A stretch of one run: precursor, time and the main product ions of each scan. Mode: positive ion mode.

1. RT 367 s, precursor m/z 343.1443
large (>33%) | 203.010
medium (8-33%) | 86.074 90.950 123.106 144.008 163.998 202.177 216.106 220.111 221.026
small (<8%) | 58.054 81.040 89.002 94.980 98.989 101.046 101.989 114.993 143.029 159.042 163.006 208.913 225.985 244.248 272.007 297.853 327.155

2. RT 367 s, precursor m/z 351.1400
large (>33%) | 80.966 102.086 123.025 193.095 202.055 228.052
medium (8-33%) | 57.041 64.896 83.977 90.917 101.029 104.886 142.979 144.000 145.003 147.080 160.940 184.183 188.807 203.020 214.948 217.187 224.903 230.874 234.111 242.917 245.155 251.232 273.046 282.833 291.232 300.844 302.161 317.666 333.091
small (<8%) | 117.081

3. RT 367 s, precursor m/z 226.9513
large (>33%) | 54.964 83.106
medium (8-33%) | 73.042 84.984
small (<8%) | 56.965 107.095 120.994 126.090 158.917 209.136

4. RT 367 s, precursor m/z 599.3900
large (>33%) | 102.047 184.151 216.186 298.248 385.396
medium (8-33%) | 84.058 123.133 166.070 285.153 302.165 467.323 499.332
small (<8%) | 202.135 242.167 245.107 246.054 345.175 416.130 459.251

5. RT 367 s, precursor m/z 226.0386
large (>33%) | 54.899 105.019
medium (8-33%) | 79.035 81.043
small (<8%) | 56.977 69.003 95.112 99.009 109.067 117.007 147.016 197.017

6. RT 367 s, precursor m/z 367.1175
large (>33%) | 226.078 244.027
medium (8-33%) | 84.907 90.925 104.978 230.788 249.021 271.003 299.077
small (<8%) | 56.941 58.916 81.006 82.983 102.001 163.059 172.977 184.984 196.991 202.059 222.931 231.184 241.045 247.040 279.167 288.826 302.919 307.252

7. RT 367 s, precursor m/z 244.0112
large (>33%) | 55.019 83.057 84.964 87.002 102.059 103.119 104.036 123.120 143.949 159.932 164.079 202.044
medium (8-33%) | 43.938 56.959 62.011 67.030 72.908 81.054 84.069 91.028 101.028 107.986 111.963 124.115 132.028 142.969 144.920 162.017 176.093 188.016 203.148 216.129 225.995
small (<8%) | 57.978 95.066 157.885

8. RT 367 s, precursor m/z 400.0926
large (>33%) | 214.973 258.944
medium (8-33%) | 202.052 212.940 221.108 240.924 352.163
small (<8%) | 56.974 57.994 70.896 80.893 84.109 86.074 88.059 90.881 99.024 101.065 111.079 123.068 158.933 182.946 185.092 199.034 200.126 202.916 216.037 269.088 276.911 284.937 300.045 303.766 325.961 331.918 341.419

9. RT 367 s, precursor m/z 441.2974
large (>33%) | 99.060 102.064
medium (8-33%) | 123.062 140.059 184.185 341.187 352.030
small (<8%) | 57.945 188.906 201.990 216.032 301.095 302.287 305.150 315.007 334.750 352.421

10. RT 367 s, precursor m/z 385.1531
large (>33%) | 223.126 225.103 226.960 240.977
medium (8-33%) | 72.998 80.898 91.038 99.089 123.042 134.972 143.111 149.038 150.922 161.980 167.000 169.030 190.992 193.107 202.076 220.997 225.988 228.793 239.125 240.082 245.820 246.164 250.991 266.879 297.141 297.932 298.932 300.830 326.947 328.692 329.219 337.169

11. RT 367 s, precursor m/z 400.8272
large (>33%) | 81.001 206.912 216.871 332.787
medium (8-33%) | 82.970 90.953 102.137 123.114 128.941 134.917 193.057 197.000 201.997 202.892 214.178 214.832 215.894 227.087 234.927 240.938 241.948 243.146 249.028 259.078 260.175 264.984 273.017 274.872 302.246 304.972 334.239 340.808 342.830 350.833 372.839
small (<8%) | 293.151

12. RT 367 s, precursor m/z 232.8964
large (>33%) | 56.939 96.891 104.960 145.047 174.971 187.047 191.008 215.107
medium (8-33%) | 58.980 68.983 81.060 82.973 89.012 95.089 99.067 100.945 107.008 109.089 120.868 123.047 133.027 147.147 148.851 150.004 151.022 158.978 163.119 166.951 171.215 173.077 176.788 177.178 178.914 194.929 204.771 205.155

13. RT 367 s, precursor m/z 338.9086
large (>33%) | 90.972 134.994 172.994 203.029 242.876 270.911
medium (8-33%) | 80.902 82.918 105.037 142.946 145.004 158.971 184.068 185.129 213.021 220.859
small (<8%) | 64.945 102.103 133.998 142.148 198.188 208.882 211.097 222.877 228.925 234.824 238.971 252.782 271.859 279.150 280.799 289.158 292.795 302.870 310.915 321.089

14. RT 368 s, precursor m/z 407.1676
large (>33%) | 135.053 270.866
medium (8-33%) | 80.875 82.969 91.013 102.082 145.042 203.004 220.866 240.839 288.790 310.846 338.805 356.997
small (<8%) | 123.134 142.922 158.956 202.078 210.874 219.041 227.168 228.111 230.796 234.807 242.850 244.856 286.900 290.981 292.904 295.011 305.088 313.088 339.126 347.161 348.964 389.129

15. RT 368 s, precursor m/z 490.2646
large (>33%) | 102.065 246.126 490.268
medium (8-33%) | 99.051 123.143 183.969 390.194
small (<8%) | 80.997 84.104 91.097 144.161 144.927 150.019 168.858 174.892 175.811 188.924 200.138 206.005 216.823 217.134 218.072 226.877 247.005 272.216 286.042 313.211 318.002 348.981 350.220 401.894 402.951 419.900 422.191 430.293 431.826

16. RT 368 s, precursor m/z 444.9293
large (>33%) | 358.969
medium (8-33%) | 72.942 91.087 149.016 167.078 173.002 240.905 308.908 340.972
small (<8%) | 104.949 158.805 203.176 221.083 222.993 225.045 226.960 239.103 241.229 258.918 271.090 324.836 325.206 342.870 377.034 429.037

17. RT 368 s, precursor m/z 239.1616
large (>33%) | 90.968 155.984 214.060 222.160
medium (8-33%) | 44.928 58.953 67.014 72.973 80.958 85.000 86.105 88.985 89.897 92.066 99.064 114.079 116.953 123.034 126.067 133.133 135.038 149.974 158.008 183.864 216.899
small (<8%) | 56.998 102.935 104.941 105.866 106.999 130.172 140.978 180.917 196.945 204.051 232.044

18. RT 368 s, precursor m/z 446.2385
large (>33%) | 99.010 360.037
medium (8-33%) | 72.932 91.047 123.125 149.050 167.095 202.139 204.013 225.005 246.105 341.919 358.956
small (<8%) | 92.024 144.998 150.125 162.195 167.984 186.075 202.857 205.110 209.185 221.115 226.075 309.793 326.088 340.874 341.203 342.228 346.158 357.270 369.981 377.776

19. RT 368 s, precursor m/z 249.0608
large (>33%) | 249.059
medium (8-33%) | 57.025 118.030 161.066 191.035 193.068 220.852
small (<8%) | 58.929 80.988 83.069 86.104 95.073 106.055 109.003 119.090 121.084 123.149 129.016 133.035 135.111 137.024 145.117 147.037 149.051 158.871 160.075 166.956 174.962 189.214 203.083 212.949 221.273 222.150 223.171 226.105 230.962

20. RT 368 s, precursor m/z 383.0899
large (>33%) | 203.075 216.056 242.029
medium (8-33%) | 126.025 135.040 189.023 246.885 259.816 268.910 315.013 332.735
small (<8%) | 80.957 82.939 114.052 120.915 140.921 145.158 157.982 176.021 178.803 208.964 230.903 233.944 250.957 257.005 262.992 282.783 286.880 314.693 322.978 324.698 325.191 326.931 333.127 336.809 337.157

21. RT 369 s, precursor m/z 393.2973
large (>33%) | 102.111 123.133 143.025 202.144 216.081
medium (8-33%) | 62.034 81.014 84.035 98.936 142.050 157.022 159.007 164.983 184.172 185.026 192.915 193.247 206.055 209.879 233.984 241.272 246.058 247.073 259.989 272.273 272.700 273.926 282.275 286.321 287.103 292.940 298.063 303.274 323.882 344.087 376.069

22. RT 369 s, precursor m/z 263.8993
large (>33%) | 204.006 221.987
medium (8-33%) | 102.070
small (<8%) | 81.002 83.997 84.947 143.171 143.927 202.050 206.036 220.117 246.262

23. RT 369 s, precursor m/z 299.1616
large (>33%) | 56.890 80.990 82.988 90.953 105.058 162.911 230.802 239.893 270.998 281.045 283.063
medium (8-33%) | 64.978 70.957 84.931 102.043 108.974 111.057 142.062 143.042 149.100 163.936 171.051 172.901 213.129 213.949 216.980 220.801 226.894 231.147 239.102 240.791 241.136 248.826 253.252 258.112 284.981

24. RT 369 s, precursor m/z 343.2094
large (>33%) | 144.060 203.061
medium (8-33%) | 80.979 86.051 88.966 90.942 102.087 123.165 159.035 163.944 202.087 216.030 220.031 221.059 225.963 327.071
small (<8%) | 56.906 82.954 84.113 85.010 87.010 93.013 125.095 130.014 133.061 142.167 143.086 145.059 148.884 149.925 163.096 175.941 203.951 244.156 245.958 302.202

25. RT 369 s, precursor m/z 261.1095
large (>33%) | 80.911 135.023
medium (8-33%) | 57.028 148.953 158.913 202.863 217.012 218.908 243.110
small (<8%) | 82.998 84.986 104.902 107.137 114.934 118.917 131.876 140.839 144.955 159.900 161.011 163.036 172.944 176.832 183.026 183.979 194.977 201.173 203.223 205.234 214.807 215.999 219.250 221.081 232.782 233.962

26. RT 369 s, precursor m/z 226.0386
large (>33%) | 90.909
medium (8-33%) | 55.006 83.104
small (<8%) | 72.963

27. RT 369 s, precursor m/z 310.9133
large (>33%) | 221.055 225.060 239.072
medium (8-33%) | 73.033 91.055 106.861 242.887
small (<8%) | 80.936 82.969 134.965 174.947 185.084 226.998 230.941

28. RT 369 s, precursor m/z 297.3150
large (>33%) | 225.148 227.044
medium (8-33%) | 57.028 69.097 71.016 73.027 80.977 83.046 85.003 90.975 160.884 226.121 229.018 281.039 283.140
small (<8%) | 59.031 75.054 78.981 93.067 95.100 96.998 99.048 111.085 123.139 135.040 171.092 181.111 184.137 208.932 231.068 232.942

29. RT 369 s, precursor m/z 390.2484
large (>33%) | 102.092 246.154 290.153
medium (8-33%) | 61.994 81.016 90.958 124.093 128.853 143.091 146.106 159.041 164.071 185.185 188.932 202.108 206.074 210.010 216.046 224.220 248.946 250.191 284.069 284.984 318.208
small (<8%) | 98.970 111.104 145.036 176.130 183.983 217.150 226.137 253.732 285.890 287.963 318.892 346.200

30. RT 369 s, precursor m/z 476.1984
large (>33%) | 80.958 90.981 148.943 216.854 226.896 372.264
medium (8-33%) | 149.890 158.906 166.987 167.881 206.785 222.099 222.973 223.935 225.075 225.767 239.111 240.049 241.014 274.789 285.115 295.928 297.188 298.180 299.285 300.067 300.798 301.183 302.082 334.913 342.996 355.922 357.016 371.157 371.873 383.693

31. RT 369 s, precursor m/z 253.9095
large (>33%) | 90.966
medium (8-33%) | 99.028 196.079 198.110 226.175 228.981 236.029
small (<8%) | 80.993 84.870 86.967 88.993 92.074 96.067 112.138 120.140 121.093 123.152 131.976 134.094 142.086 161.130 162.963 164.000 169.024 181.107 197.196 199.884 208.956 209.958 211.876 214.969 217.960 229.756 244.063

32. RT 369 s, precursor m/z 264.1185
large (>33%) | 203.987 222.032
medium (8-33%) | 102.142 144.025
small (<8%) | 58.059 123.121 201.878 202.202 205.974 220.010 221.244 246.830

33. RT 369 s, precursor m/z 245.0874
large (>33%) | 204.094 222.062 245.091
medium (8-33%) | 54.982 84.010 98.948 102.030 125.961 145.021 202.038 227.089
small (<8%) | 55.912 56.902 64.889 80.964 83.108 84.909 101.088 105.037 144.101 161.009 163.058 165.002 169.977 177.062 217.015

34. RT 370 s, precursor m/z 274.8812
large (>33%) | 80.928
medium (8-33%) | 90.920 148.970 246.970
small (<8%) | 57.036 83.059 134.963 144.909 163.166 199.199 215.075 215.986

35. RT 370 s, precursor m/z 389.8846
large (>33%) | 90.929 102.040 202.072 225.882
medium (8-33%) | 81.057 84.079 123.136 124.123 142.981 145.069 158.925 163.970 184.024 185.813 209.811 215.943 217.089 246.192 248.775 249.152 250.073 253.975 266.913 270.989 276.069 284.095 284.814 290.149 321.855 322.159 327.383 333.986
small (<8%) | 254.870 291.680 298.759 357.021

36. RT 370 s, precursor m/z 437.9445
large (>33%) | 90.886 175.974 369.808
medium (8-33%) | 80.929 84.047 123.156 158.972 205.020 217.060 217.843 218.157 222.161 228.161 263.057 285.063 285.927 296.965 299.794 301.802 302.266 311.804 323.820 345.999 352.158 359.759 370.304 388.096 391.819
small (<8%) | 102.063 218.995 219.986 246.037 276.132 284.012 406.873 415.799

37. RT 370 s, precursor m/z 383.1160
large (>33%) | 203.058 216.024 241.992
medium (8-33%) | 126.072 134.877 230.991 259.761 260.151 315.014
small (<8%) | 80.932 82.967 85.109 90.989 102.072 164.166 188.916 213.970 234.068 244.927 246.791 247.142 269.076 271.112 286.812 316.835 332.711 336.875 342.782 364.975

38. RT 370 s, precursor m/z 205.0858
large (>33%) | 80.878
medium (8-33%) | 56.986 90.963 125.011 147.051 149.093 164.007 165.111 189.088
small (<8%) | 68.976 72.944 88.920 105.004 109.096 118.948 122.906 133.063 137.096 144.991 148.060 161.038 163.010 168.880 196.980

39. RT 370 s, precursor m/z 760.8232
large (>33%) | 216.900 227.000 352.987
medium (8-33%) | 90.955 158.835 284.788 420.843 431.057 480.819 489.013 557.042 604.913
small (<8%) | 80.960 216.060 260.837 281.086 289.159 292.958 295.124 299.967 382.756 392.756 400.679 406.993 460.309 474.886 507.084 526.961 528.652 538.802 546.882 550.860 574.667 584.993 624.888 637.295

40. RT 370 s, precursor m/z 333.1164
large (>33%) | 80.896 90.920 123.045 135.036 166.931 189.010 196.990 216.168 264.986 305.101
medium (8-33%) | 82.999 83.981 99.037 128.848 142.969 148.984 158.869 175.991 202.047 208.804 214.852 216.971 218.761 219.103 237.036 269.124 272.820 273.312 287.115 314.811 315.198
small (<8%) | 89.098 163.061 204.862 210.096 245.144

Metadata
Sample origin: Homo sapiens
Mass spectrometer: Orbitrap Eclipse
Material: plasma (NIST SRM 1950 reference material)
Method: MS/MS in quadrupole linear ion trap
Title: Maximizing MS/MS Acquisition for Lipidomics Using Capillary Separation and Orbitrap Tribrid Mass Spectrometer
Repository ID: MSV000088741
